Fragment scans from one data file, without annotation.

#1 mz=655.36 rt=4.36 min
603.11 [88]
483.22 [83]
270.44 [100]
221.33 [100]
114.03 [95]
56.58 [76]
56.37 [78]

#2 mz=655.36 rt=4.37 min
619.38 [100]
452.76 [12]
324.41 [13]
304.30 [12]
168.06 [12]
89.10 [11]
61.69 [11]
61.58 [12]
53.05 [9]

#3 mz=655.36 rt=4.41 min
636.59 [79]
304.30 [100]
257.36 [78]
201.30 [72]
167.56 [67]
163.89 [67]
146.71 [72]
137.03 [64]
76.52 [63]
66.74 [63]
53.76 [67]

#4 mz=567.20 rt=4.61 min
340.72 [100]
156.87 [98]
156.81 [100]
123.24 [86]
107.04 [95]
69.21 [82]

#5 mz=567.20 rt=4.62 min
563.60 [93]
529.91 [92]
452.34 [83]
402.61 [90]
394.07 [86]
352.35 [99]
274.02 [100]
238.22 [82]
133.46 [92]
72.56 [89]
71.75 [80]
64.61 [88]
55.14 [93]

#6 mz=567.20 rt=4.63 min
560.66 [13]
342.24 [10]
307.21 [10]
261.92 [13]
215.12 [100]
140.65 [11]
124.72 [11]
87.61 [11]
59.76 [11]

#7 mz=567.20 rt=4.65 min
427.29 [18]
304.29 [36]
215.14 [37]
215.12 [100]
173.12 [15]
120.19 [16]
97.00 [18]
91.07 [15]
75.60 [14]
62.86 [16]
56.38 [16]
54.89 [15]
52.59 [15]

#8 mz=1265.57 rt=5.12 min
1130.29 [77]
806.63 [67]
292.22 [62]
223.35 [67]
221.33 [100]
220.78 [63]
150.02 [57]

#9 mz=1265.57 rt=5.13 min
717.42 [100]
439.32 [9]
429.57 [6]
337.09 [7]
331.98 [6]
237.57 [6]
221.34 [8]
161.64 [6]
160.75 [6]
101.02 [11]

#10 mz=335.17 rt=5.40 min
281.73 [39]
281.19 [45]
255.07 [100]
174.17 [29]
173.18 [27]
114.02 [30]
108.26 [29]
98.27 [29]
81.08 [26]
75.20 [24]
67.89 [26]
65.65 [25]
62.31 [25]
60.54 [25]
58.55 [25]
57.36 [27]

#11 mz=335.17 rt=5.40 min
265.54 [60]
255.06 [53]
221.33 [52]
197.25 [49]
184.17 [100]
118.58 [47]
75.69 [48]
75.64 [51]
74.34 [49]
51.32 [45]
